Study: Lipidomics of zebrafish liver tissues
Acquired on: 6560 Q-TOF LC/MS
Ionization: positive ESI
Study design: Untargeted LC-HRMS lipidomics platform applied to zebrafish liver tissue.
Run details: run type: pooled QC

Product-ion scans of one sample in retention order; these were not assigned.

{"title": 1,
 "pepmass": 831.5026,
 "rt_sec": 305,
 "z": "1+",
 "masses": [67.0535,146.0865,185.0806,199.1111,249.7598,269.2232,293.2249,475.2553,646.4762,761.0507,831.4927],
 "heights": [12,4,4,6,16,10,15,2,6,9,100]}

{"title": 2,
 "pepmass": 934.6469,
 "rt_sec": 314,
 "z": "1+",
 "masses": [151.0780,415.1776,471.2310,527.3043,528.3040,563.2355,581.2363,619.2966,637.2985,675.3494,693.3617,731.4068,749.4266,934.6359],
 "heights": [17,33,32,81,27,43,66,35,59,41,64,41,100,41]}

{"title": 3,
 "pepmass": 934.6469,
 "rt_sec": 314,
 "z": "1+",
 "masses": [107.0482,386.2755,471.2348,527.2951,581.2349,619.2910,620.2870,693.3636,731.4152,749.4244,787.4791,805.4907,862.5504,934.6425],
 "heights": [6,6,14,8,12,16,5,25,11,17,15,7,7,100]}

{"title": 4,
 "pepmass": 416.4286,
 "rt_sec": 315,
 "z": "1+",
 "masses": [91.0538,123.0414,137.0602,181.0829,184.0721,197.1008,198.1570,205.1962,324.3636,380.2553,416.4260],
 "heights": [14,8,22,7,10,3,5,6,5,6,100]}

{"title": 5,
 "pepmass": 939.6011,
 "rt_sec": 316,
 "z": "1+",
 "masses": [441.2952,481.3401,629.3485,745.4436,866.4731,908.5532,939.5948],
 "heights": [6,9,3,2,6,13,100]}

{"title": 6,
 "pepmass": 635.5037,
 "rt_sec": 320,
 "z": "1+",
 "masses": [93.0682,105.0713,147.1182,215.1028,216.1659,226.0663,231.1924,298.0643,298.3067,329.2431,336.2645,352.1421,393.3249,486.2788],
 "heights": [8,15,12,6,7,8,5,6,7,100,8,14,10,10]}

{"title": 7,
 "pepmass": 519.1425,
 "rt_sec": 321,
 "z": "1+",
 "masses": [73.0454,88.9768,109.1000,121.0990,125.0174,128.9565,133.0847,139.0718,147.0647,281.0491,326.9639,341.0202,355.0654],
 "heights": [12,15,22,32,13,15,22,21,61,47,13,100,15]}

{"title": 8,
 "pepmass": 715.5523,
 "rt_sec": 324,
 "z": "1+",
 "masses": [282.2797,306.2800,313.2780,324.2845,325.2167,337.2738,416.2614,496.3976,525.4000,526.4103,549.0125,634.3825,666.4970,715.5421],
 "heights": [52,100,8,8,6,5,40,7,7,25,9,15,9,45]}

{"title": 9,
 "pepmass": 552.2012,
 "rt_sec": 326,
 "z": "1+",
 "masses": [73.0465,207.0324,221.0846,223.0630,224.0640,266.9984,281.0512,282.0539,341.0184,342.0174,355.0700,356.0675,371.1013,429.0883],
 "heights": [24,16,23,30,3,21,43,3,13,6,100,11,9,6]}

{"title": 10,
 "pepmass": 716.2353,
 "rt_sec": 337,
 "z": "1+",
 "masses": [73.0463,175.1129,184.0721,235.1454,237.0798,267.0012,281.0517,297.0801,341.0175,355.0691,356.0682,371.0985,429.0872,573.4846],
 "heights": [22,8,15,7,28,8,22,9,42,100,14,25,38,8]}

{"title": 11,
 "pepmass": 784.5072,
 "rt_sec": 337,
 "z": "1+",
 "masses": [83.0862,107.0838,119.0866,134.0936,155.0865,184.0734,268.2126,359.2592,405.1983,422.2203,599.5023,643.4701,644.4816,726.5052],
 "heights": [7,15,19,15,11,24,10,15,9,7,45,100,19,9]}

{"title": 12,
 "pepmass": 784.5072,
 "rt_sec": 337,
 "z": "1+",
 "masses": [65.0390,145.1026,175.1026,184.0732,285.2197,313.2744,337.2765,429.0832,599.5042,600.5038,643.4711,695.1921,726.5125,784.4967],
 "heights": [14,14,8,21,9,5,5,7,36,5,100,5,12,78]}

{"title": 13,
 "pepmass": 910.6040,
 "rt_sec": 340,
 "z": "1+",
 "masses": [73.0471,184.0729,281.0507,294.2304,341.0138,355.0688,371.0993,429.0854,563.0687,579.1018,650.5219,651.5348,852.5529,853.5540],
 "heights": [4,66,9,4,4,11,4,9,10,6,26,22,100,11]}

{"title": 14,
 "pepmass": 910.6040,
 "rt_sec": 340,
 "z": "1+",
 "masses": [184.0713,281.0515,282.0500,283.0159,285.0198,371.0987,650.5187,651.5345,653.1230,654.1253,852.5504,853.5566,876.1827],
 "heights": [19,5,6,4,4,5,11,30,5,6,100,23,5]}

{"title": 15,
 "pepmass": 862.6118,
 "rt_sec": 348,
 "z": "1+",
 "masses": [86.0977,184.0731,602.5212,623.0400,677.5538,679.4629,804.5535,805.1874,805.5614,826.5289,850.5327],
 "heights": [9,80,19,3,8,3,100,3,16,3,4]}

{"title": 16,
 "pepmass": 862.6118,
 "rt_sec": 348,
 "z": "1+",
 "masses": [184.0739,602.5164,677.5595,804.5521,805.5612,826.5355],
 "heights": [12,8,6,100,18,4]}

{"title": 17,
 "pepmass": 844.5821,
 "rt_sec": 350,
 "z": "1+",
 "masses": [184.0742,207.9988,314.3427,333.1082,563.0754,573.2170,589.4436,697.5393,757.4766,785.4384,844.5813],
 "heights": [41,8,14,6,4,5,4,2,8,5,100]}

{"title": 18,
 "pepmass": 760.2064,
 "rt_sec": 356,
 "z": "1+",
 "masses": [71.0856,184.0746,207.0329,223.0655,281.0492,297.0814,341.0209,355.0687,371.1023,371.1558,429.0892,445.1218,491.0523,619.4748],
 "heights": [21,35,13,15,37,14,23,100,80,13,24,18,16,13]}

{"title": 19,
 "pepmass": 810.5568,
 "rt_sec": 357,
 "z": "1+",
 "masses": [159.1152,184.0736,582.5945,625.5149,626.5247,669.4880,670.4877,792.5718,810.5569],
 "heights": [6,21,4,100,10,14,6,7,91]}

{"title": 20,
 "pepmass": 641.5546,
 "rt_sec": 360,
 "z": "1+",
 "masses": [93.0678,105.0690,203.1811,269.2288,341.3037,355.3212,356.0641,624.5828,641.5481],
 "heights": [8,23,5,8,10,30,3,3,100]}

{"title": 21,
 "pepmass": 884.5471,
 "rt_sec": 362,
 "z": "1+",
 "masses": [184.0731,186.0808,554.7781,625.5199,699.4824,743.4620,744.4662,802.5359,803.5349],
 "heights": [4,4,5,4,6,16,5,100,30]}

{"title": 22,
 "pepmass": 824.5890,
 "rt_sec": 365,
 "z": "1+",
 "masses": [146.9570,184.0746,186.0797,255.2309,463.3426,639.5372,824.5881],
 "heights": [10,44,7,7,6,12,100]}

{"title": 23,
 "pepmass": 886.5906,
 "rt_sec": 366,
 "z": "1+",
 "masses": [120.9672,146.9798,184.0739,185.0794,207.9998,341.3046,343.3209,621.4739,627.5356,745.4713,746.4765,804.5513,805.5535,886.5925],
 "heights": [8,8,100,6,6,24,7,4,7,6,3,51,5,57]}

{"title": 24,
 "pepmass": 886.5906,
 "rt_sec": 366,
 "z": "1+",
 "masses": [184.0724,550.0142,627.5369,780.5349,804.5457,805.5431,886.5914],
 "heights": [18,4,12,5,18,5,100]}

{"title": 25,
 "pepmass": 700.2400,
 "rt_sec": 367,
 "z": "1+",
 "masses": [184.0678,223.0602,276.9076,281.0482,298.0816,341.0139,342.0148,353.2606,355.0710,356.0736,371.1017,393.6987,415.0341,429.0892],
 "heights": [7,31,11,40,7,25,12,10,100,9,10,7,9,18]}

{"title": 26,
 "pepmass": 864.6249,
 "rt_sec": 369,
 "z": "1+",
 "masses": [86.0953,184.0719,355.0648,679.5645,723.5392,806.5696,807.5693],
 "heights": [11,100,4,33,24,97,28]}

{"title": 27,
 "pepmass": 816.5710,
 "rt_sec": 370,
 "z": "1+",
 "masses": [159.1176,184.0715,341.0573,631.5665,633.4808,645.4947,675.5236,689.5684,757.4965,778.5652,805.5438,816.5728],
 "heights": [34,31,21,16,70,5,10,9,4,11,25,100]}

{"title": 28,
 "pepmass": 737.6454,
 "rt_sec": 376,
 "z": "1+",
 "masses": [184.0725,597.4836,737.6428],
 "heights": [100,9,13]}

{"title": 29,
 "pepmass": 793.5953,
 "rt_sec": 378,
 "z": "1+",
 "masses": [70.0724,124.9991,150.1316,166.0620,184.0733,184.7923,650.5218,651.5301,652.5289,780.5574,793.5910],
 "heights": [5,6,5,3,100,4,9,6,21,6,32]}

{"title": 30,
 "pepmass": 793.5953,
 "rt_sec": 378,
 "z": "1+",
 "masses": [146.9822,159.1117,184.0746,185.0772,342.2976,624.5010,650.5200,651.5175,652.5283,653.7833,678.5601,780.5505,781.5626,793.5918],
 "heights": [12,7,68,16,11,9,10,8,68,7,8,14,11,100]}

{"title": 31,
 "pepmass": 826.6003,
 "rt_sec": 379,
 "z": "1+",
 "masses": [184.0714,826.5935],
 "heights": [60,100]}

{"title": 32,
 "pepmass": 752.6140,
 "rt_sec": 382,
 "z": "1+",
 "masses": [184.0733,752.6067],
 "heights": [100,41]}

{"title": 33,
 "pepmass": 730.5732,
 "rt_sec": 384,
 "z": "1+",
 "masses": [131.0833,159.1146,171.1154,184.0744,214.1630,241.1602,265.1915,311.2408,384.2619,385.2728,407.3149,589.5138,714.5233,730.5745],
 "heights": [10,12,7,73,3,10,11,6,4,78,15,13,6,100]}

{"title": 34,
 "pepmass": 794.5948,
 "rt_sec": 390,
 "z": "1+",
 "masses": [77.0370,104.1067,114.0978,146.9788,184.0731,185.0725,228.0643,293.2219,651.5250,652.5405,653.5403,654.5385,696.5801,794.6024],
 "heights": [4,3,7,3,69,5,4,4,5,8,100,12,4,28]}

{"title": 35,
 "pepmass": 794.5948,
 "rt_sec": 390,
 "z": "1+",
 "masses": [95.0840,184.0712,199.1072,611.5040,652.5363,653.5400],
 "heights": [8,24,3,3,12,100]}

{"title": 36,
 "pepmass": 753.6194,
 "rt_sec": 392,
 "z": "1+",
 "masses": [184.0740,613.5179,615.0845,710.4872,753.6135],
 "heights": [100,15,4,4,38]}

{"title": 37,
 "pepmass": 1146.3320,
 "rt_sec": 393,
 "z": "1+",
 "masses": [221.0849,281.0508,295.1041,341.0181,355.0707,356.0700,371.1020,429.0899,430.0865,445.1190,503.1059,519.1455,577.1291,1111.2823],
 "heights": [16,12,6,9,100,6,97,100,10,52,10,10,8,7]}

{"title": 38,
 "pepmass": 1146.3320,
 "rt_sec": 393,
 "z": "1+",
 "masses": [281.0511,355.0279,355.0716,356.0737,371.0998,372.1026,429.0904,445.1199,446.1139,503.1067,519.1431,577.1263,1111.2875,1146.3267],
 "heights": [25,12,44,12,77,10,53,46,14,24,17,17,17,100]}

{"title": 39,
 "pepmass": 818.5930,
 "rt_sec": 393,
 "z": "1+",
 "masses": [81.0693,86.0952,93.0694,95.0845,124.9989,184.0742,349.3085,354.2805,367.3237,677.5490,678.5534,760.5814,818.5975],
 "heights": [6,6,4,3,3,52,3,3,5,100,17,47,11]}

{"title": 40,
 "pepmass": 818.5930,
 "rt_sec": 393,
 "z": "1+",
 "masses": [79.0527,86.0971,119.0844,157.1220,184.0741,385.2694,447.2834,677.5511,678.5500,760.3221,760.5862,760.6839,761.5866],
 "heights": [8,4,4,6,31,5,4,100,13,7,75,3,17]}

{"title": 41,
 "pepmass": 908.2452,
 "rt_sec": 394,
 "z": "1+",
 "masses": [73.0475,223.0639,281.0529,297.0782,339.0324,341.0187,355.0703,371.1024,372.0976,429.0867,445.1211,519.1393,564.0667,601.5385],
 "heights": [19,7,44,19,12,6,68,100,21,32,21,5,6,5]}

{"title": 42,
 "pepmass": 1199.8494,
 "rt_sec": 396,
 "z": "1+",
 "masses": [537.3958,538.3998,685.4377,1199.8407],
 "heights": [100,15,10,21]}

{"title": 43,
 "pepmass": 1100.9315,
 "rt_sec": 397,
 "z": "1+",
 "masses": [537.3954,538.4026,586.5175,587.5208],
 "heights": [100,14,55,5]}

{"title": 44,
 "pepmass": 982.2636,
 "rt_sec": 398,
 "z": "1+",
 "masses": [223.0629,281.0500,297.0814,326.9601,341.0183,355.0702,356.0699,371.1009,372.1025,429.0894,445.1197,503.1112,519.1368,982.2592],
 "heights": [11,28,9,9,36,100,14,67,8,46,48,8,16,13]}

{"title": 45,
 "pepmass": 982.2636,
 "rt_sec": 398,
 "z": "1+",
 "masses": [223.0625,267.0007,281.0493,282.0548,341.0183,355.0707,356.0685,371.1009,372.1037,429.0887,445.1193,519.1405,520.1371,982.2579],
 "heights": [6,7,19,4,11,21,4,69,12,21,48,22,5,100]}

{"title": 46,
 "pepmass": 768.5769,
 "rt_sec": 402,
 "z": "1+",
 "masses": [69.0704,71.0855,86.0966,146.9816,184.0739,341.3045,563.5392,585.5154,627.5334,628.5377,709.5140,710.5178,768.5884],
 "heights": [4,3,9,4,8,12,9,4,100,13,43,13,75]}

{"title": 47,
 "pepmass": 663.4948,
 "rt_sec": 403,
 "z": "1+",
 "masses": [313.2751,327.0772,351.2316,384.1447,407.2577,439.2027,495.2655,496.2654,551.3283,552.3328,607.3919,608.3954,663.4961],
 "heights": [2,2,4,1,2,7,29,3,30,8,27,8,100]}

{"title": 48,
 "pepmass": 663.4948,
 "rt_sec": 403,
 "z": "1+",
 "masses": [246.2238,313.2695,407.2506,424.6526,439.2022,495.2659,551.3277,552.3260,607.3897,607.7949,608.3931,663.4922],
 "heights": [1,1,1,1,1,3,7,1,18,1,3,100]}

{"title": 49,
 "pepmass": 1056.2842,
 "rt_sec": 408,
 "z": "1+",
 "masses": [223.0622,266.9975,281.0516,297.0811,341.0154,355.0687,356.0674,371.1005,372.1006,415.0403,429.0876,445.1169,503.1067,1056.2753],
 "heights": [7,9,44,9,10,62,10,100,11,6,45,34,8,10]}

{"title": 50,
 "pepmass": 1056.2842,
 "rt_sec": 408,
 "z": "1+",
 "masses": [221.0824,281.0497,297.0827,341.0170,355.0679,371.1015,372.1005,415.0336,429.0882,430.0861,445.1189,446.1196,519.1343,1056.2742],
 "heights": [8,14,3,4,41,65,12,4,21,4,27,4,5,100]}

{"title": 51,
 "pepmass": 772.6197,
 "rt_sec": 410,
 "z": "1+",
 "masses": [60.0807,95.0845,104.1052,184.0729,631.5649,632.5687,772.6192],
 "heights": [3,4,5,100,65,7,19]}

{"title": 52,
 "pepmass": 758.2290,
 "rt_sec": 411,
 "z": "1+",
 "masses": [73.0471,147.0652,184.0732,221.0844,281.0511,282.0518,326.9643,341.0164,355.0694,415.0352,429.0882,503.1073,504.1048,758.2203],
 "heights": [7,23,36,31,100,8,8,33,22,24,39,33,9,14]}

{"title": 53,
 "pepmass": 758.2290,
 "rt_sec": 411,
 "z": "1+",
 "masses": [147.0663,184.0725,207.0343,221.0857,281.0504,282.0515,295.1021,341.0181,355.0700,415.0398,429.0883,503.1059,504.1078,758.2213],
 "heights": [5,5,2,6,22,3,3,6,7,2,13,22,6,100]}

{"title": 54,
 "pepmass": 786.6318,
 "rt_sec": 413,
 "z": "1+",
 "masses": [104.1049,184.0743,185.0758,380.2770,588.5709,606.5881,645.5725,768.6338,769.6434,783.6259],
 "heights": [4,100,13,3,5,13,5,14,4,4]}

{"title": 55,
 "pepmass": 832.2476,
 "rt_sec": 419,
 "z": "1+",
 "masses": [147.0656,184.0738,221.0846,281.0516,295.1032,341.0176,355.0700,356.0713,415.0372,429.0879,503.1064,652.6252,670.6323,832.2386],
 "heights": [10,22,28,49,7,6,100,11,9,13,10,7,7,9]}

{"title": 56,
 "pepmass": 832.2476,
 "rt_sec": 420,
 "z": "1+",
 "masses": [147.0651,184.0726,221.0848,281.0515,295.1035,341.0187,355.0705,356.0697,415.0380,429.0882,503.1107,577.1254,670.6340,832.2410],
 "heights": [1,6,8,16,1,2,40,6,2,4,7,2,11,100]}

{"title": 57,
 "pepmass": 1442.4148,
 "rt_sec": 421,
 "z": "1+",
 "masses": [221.0829,281.0506,295.1028,341.0169,355.0695,356.0676,369.1229,371.1009,372.1010,429.0878,430.0883,445.1194,503.1058,519.1362],
 "heights": [21,33,7,13,100,6,8,84,7,84,6,47,33,10]}

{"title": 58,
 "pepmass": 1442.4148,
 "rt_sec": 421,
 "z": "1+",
 "masses": [221.0837,281.0512,295.1029,341.0165,355.0690,369.1205,371.1006,429.0883,445.1196,446.1228,503.1062,504.1080,519.1359,577.1271],
 "heights": [13,44,13,11,92,10,100,68,69,8,44,8,10,8]}

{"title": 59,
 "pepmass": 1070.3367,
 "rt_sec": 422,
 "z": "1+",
 "masses": [281.0521,282.0529,341.0180,342.0123,355.0702,356.0720,371.1014,372.1014,429.0893,445.1196,446.1216,503.1058,519.1450,1070.3314],
 "heights": [30,7,12,4,56,6,100,13,29,28,3,9,4,6]}

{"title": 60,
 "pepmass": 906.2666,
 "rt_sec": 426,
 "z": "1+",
 "masses": [79.0543,221.0846,281.0510,295.1033,341.0182,355.0696,356.0701,369.1197,429.0877,430.0901,503.1067,577.1232,889.6961,906.2595],
 "heights": [2,12,7,4,4,26,5,5,36,5,4,3,2,100]}

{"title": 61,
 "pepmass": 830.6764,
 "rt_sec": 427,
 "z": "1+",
 "masses": [86.0946,184.0729,185.0757,186.0787,650.6424,668.6570],
 "heights": [4,100,6,7,5,9]}

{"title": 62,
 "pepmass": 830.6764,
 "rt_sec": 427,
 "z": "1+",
 "masses": [184.0721,185.0759,186.0713,233.2265,548.3892,625.5104,650.6483,668.6562,669.6615,812.6899,813.6543],
 "heights": [100,13,3,3,4,4,7,44,4,6,4]}

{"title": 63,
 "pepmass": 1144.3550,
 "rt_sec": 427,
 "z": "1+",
 "masses": [221.0860,281.0500,297.0799,341.0175,355.0696,356.0732,371.0991,429.0874,430.0887,445.1210,446.1191,503.1068,519.1414,1144.3451],
 "heights": [8,29,5,24,67,12,100,47,8,75,13,12,10,13]}

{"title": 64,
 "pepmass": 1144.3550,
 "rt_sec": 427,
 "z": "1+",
 "masses": [147.0649,281.0498,341.0182,355.0714,356.0663,371.0998,372.1008,429.0876,445.1208,446.1217,519.1361,593.1655,594.1604,1144.3479],
 "heights": [5,16,5,31,5,96,8,24,63,12,6,8,4,100]}

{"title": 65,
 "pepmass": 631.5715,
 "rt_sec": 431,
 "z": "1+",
 "masses": [69.0709,107.0511,264.2678,265.2722,279.2809,351.3250,353.2991,359.0599,601.6074,613.6140,614.3213,631.5658],
 "heights": [2,3,14,7,3,5,3,2,3,7,6,100]}

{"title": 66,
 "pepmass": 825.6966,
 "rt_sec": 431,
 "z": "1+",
 "masses": [81.0685,83.0859,165.0912,184.0734,342.2986,526.4109,527.4105,606.5440,607.5452,642.6114,645.6362,765.5909,766.5974,776.6376],
 "heights": [4,10,5,100,4,74,9,17,6,8,20,4,20,10]}

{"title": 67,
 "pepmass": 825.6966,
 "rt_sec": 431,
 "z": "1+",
 "masses": [184.0736,230.1483,281.0479,381.7531,526.4103,527.4089,580.5275,606.5458,644.6392,645.6356,766.6122,783.5599,807.6957,825.6890],
 "heights": [62,3,5,5,35,4,3,12,2,7,5,3,3,100]}

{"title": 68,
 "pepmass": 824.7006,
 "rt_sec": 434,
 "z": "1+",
 "masses": [119.9130,164.0084,184.0732,278.2830,458.3490,526.4052,609.0226,644.6355,646.8647,662.6391,683.5851,765.6008,806.6928,824.6927],
 "heights": [2,3,20,5,5,2,1,7,2,3,3,3,2,100]}

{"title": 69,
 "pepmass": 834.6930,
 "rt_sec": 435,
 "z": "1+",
 "masses": [120.0514,131.0884,184.0725,185.0783,185.1328,279.2333,355.0688,521.4569,523.4743,549.4805,550.4986,561.4457,564.4667,575.5032],
 "heights": [9,6,100,12,6,8,6,15,13,9,8,14,9,8]}

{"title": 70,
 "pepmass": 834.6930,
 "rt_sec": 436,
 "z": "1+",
 "masses": [184.0715,205.1550,239.1658,282.0510,445.1147,521.4562,537.4506,547.4768,561.4600,569.4470,577.5152,617.5214,799.6871,817.6832],
 "heights": [100,36,18,24,40,80,30,84,21,44,46,29,45,52]}

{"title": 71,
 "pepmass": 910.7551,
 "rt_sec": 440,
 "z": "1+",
 "masses": [93.0681,169.1037,277.2138,281.1919,549.4828,573.4833,575.5066,576.4980,592.5030,637.4799,875.7198,893.7226,894.7334,910.7422],
 "heights": [13,13,19,12,23,22,49,11,11,20,13,49,11,100]}

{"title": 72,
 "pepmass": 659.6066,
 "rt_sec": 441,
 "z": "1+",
 "masses": [79.0541,97.1034,131.0719,133.0851,141.1597,177.1124,252.2671,264.2680,265.2514,276.1641,321.3115,347.3228,459.2811,659.6083],
 "heights": [48,16,17,49,22,18,18,37,61,16,17,13,18,100]}

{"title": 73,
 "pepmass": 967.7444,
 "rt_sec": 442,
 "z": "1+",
 "masses": [95.0827,283.0506,319.2195,577.5253,603.5246,605.5411,621.4675,648.4919,650.5179,685.4664,932.7572,967.7366],
 "heights": [9,5,5,2,5,1,1,3,1,7,2,100]}

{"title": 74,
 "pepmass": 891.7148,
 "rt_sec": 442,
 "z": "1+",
 "masses": [149.1275,165.1664,279.2336,281.0499,315.1903,319.2206,352.2578,355.0694,578.5308,592.4964,595.4764,596.4737,874.7062,891.7042],
 "heights": [5,5,5,4,7,5,4,4,5,7,11,16,6,100]}

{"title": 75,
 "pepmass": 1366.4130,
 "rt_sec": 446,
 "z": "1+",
 "masses": [73.0453,266.9942,311.0934,341.0166,355.0697,371.1002,429.0847,445.1183,446.1203,503.1095,504.1101,519.1365,520.1391,577.1236],
 "heights": [14,6,8,9,25,100,29,21,13,8,9,23,7,12]}

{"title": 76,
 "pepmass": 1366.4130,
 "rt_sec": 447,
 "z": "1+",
 "masses": [266.9980,297.0805,341.0150,355.0703,356.0681,371.1015,372.0982,415.0368,429.0859,445.1213,503.1248,519.1330,577.1295],
 "heights": [4,10,58,57,18,86,14,8,31,100,28,20,5]}

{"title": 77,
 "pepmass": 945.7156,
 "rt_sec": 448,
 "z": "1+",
 "masses": [83.0845,224.0597,238.1700,293.2830,311.2533,348.2375,505.4305,621.4757,629.5352,643.4656,647.4987,830.5557,928.7366,945.7069],
 "heights": [5,10,4,3,6,11,9,2,3,3,4,3,4,100]}

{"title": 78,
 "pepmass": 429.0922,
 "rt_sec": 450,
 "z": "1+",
 "masses": [73.0451,163.1092,165.0917,203.1417,281.0500,341.0172,411.3700],
 "heights": [19,26,91,49,31,100,15]}

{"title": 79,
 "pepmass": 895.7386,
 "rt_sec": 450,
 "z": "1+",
 "masses": [109.1029,184.0750,202.1679,275.2005,567.4354,596.5265,598.4874,599.4980,600.5054,613.4843,617.5182,712.6327,878.7226,895.7347],
 "heights": [6,3,2,2,2,3,2,2,3,2,3,2,3,100]}

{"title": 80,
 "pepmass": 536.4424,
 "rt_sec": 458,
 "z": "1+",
 "masses": [67.0524,121.0986,137.1309,145.1032,183.1142,197.1309,223.0769,225.1636,239.1499,284.2422,310.2611,444.3755,445.3764,536.4388],
 "heights": [10,15,17,15,24,29,16,14,17,21,12,69,35,100]}

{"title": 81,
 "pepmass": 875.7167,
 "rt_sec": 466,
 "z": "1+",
 "masses": [71.0488,312.2550,575.4989,576.5045,577.5040,578.5168,600.5024,601.5201,602.5208,603.5208,604.5262,605.5378,858.7581,875.7134],
 "heights": [21,8,8,10,11,6,18,6,17,9,6,11,8,100]}

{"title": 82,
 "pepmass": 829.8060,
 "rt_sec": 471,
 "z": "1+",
 "masses": [81.0681,95.0869,99.1061,184.0716,272.2990,523.4744,524.4793,570.5483,571.5513],
 "heights": [4,4,3,4,5,30,5,100,12]}

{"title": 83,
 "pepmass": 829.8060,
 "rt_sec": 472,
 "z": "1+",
 "masses": [115.1389,523.4737,524.4764,569.5343,570.5478,571.5475,829.7994],
 "heights": [4,47,6,11,100,24,99]}

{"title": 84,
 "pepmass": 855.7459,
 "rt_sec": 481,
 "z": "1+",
 "masses": [184.0723,552.5027,627.5302,744.3121,855.7432],
 "heights": [25,4,10,9,100]}

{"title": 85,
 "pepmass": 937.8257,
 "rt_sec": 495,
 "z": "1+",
 "masses": [95.0850,243.1231,534.9718,535.4278,578.5244,580.5305,608.5629,609.5566,635.5818,662.6144,664.6131,937.8142],
 "heights": [14,17,22,13,14,28,35,24,15,11,4,100]}

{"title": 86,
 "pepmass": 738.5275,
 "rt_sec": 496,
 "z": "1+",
 "masses": [76.0756,89.0618,184.0707,227.0857,271.2359,453.2264,551.3195,597.4807,661.5848,738.5203],
 "heights": [100,7,10,11,3,13,4,10,4,6]}

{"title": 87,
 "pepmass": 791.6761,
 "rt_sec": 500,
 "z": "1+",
 "masses": [69.0692,105.0688,175.1464,187.1493,189.1636,211.1478,267.2111,271.3114,535.4310,601.4885,641.5363,650.5140,651.5339,791.6685],
 "heights": [8,10,8,24,6,10,100,7,12,8,7,7,29,10]}

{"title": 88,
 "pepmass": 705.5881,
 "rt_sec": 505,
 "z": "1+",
 "masses": [137.0997,191.1036,644.4705,688.4879,705.5806],
 "heights": [7,10,10,5,100]}

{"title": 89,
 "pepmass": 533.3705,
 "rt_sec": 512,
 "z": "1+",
 "masses": [109.0996,533.3651],
 "heights": [3,100]}

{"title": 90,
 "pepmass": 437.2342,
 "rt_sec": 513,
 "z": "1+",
 "masses": [89.0611,147.0778,228.0895,239.1493,361.3554,437.2312],
 "heights": [19,5,5,19,5,100]}

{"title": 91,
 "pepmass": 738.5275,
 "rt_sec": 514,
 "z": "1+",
 "masses": [76.0755,77.0778,165.0913,367.3221,489.2015,535.3015,581.3730,596.4932,597.4811,623.5003,738.5186],
 "heights": [100,8,12,5,6,8,17,6,21,5,39]}
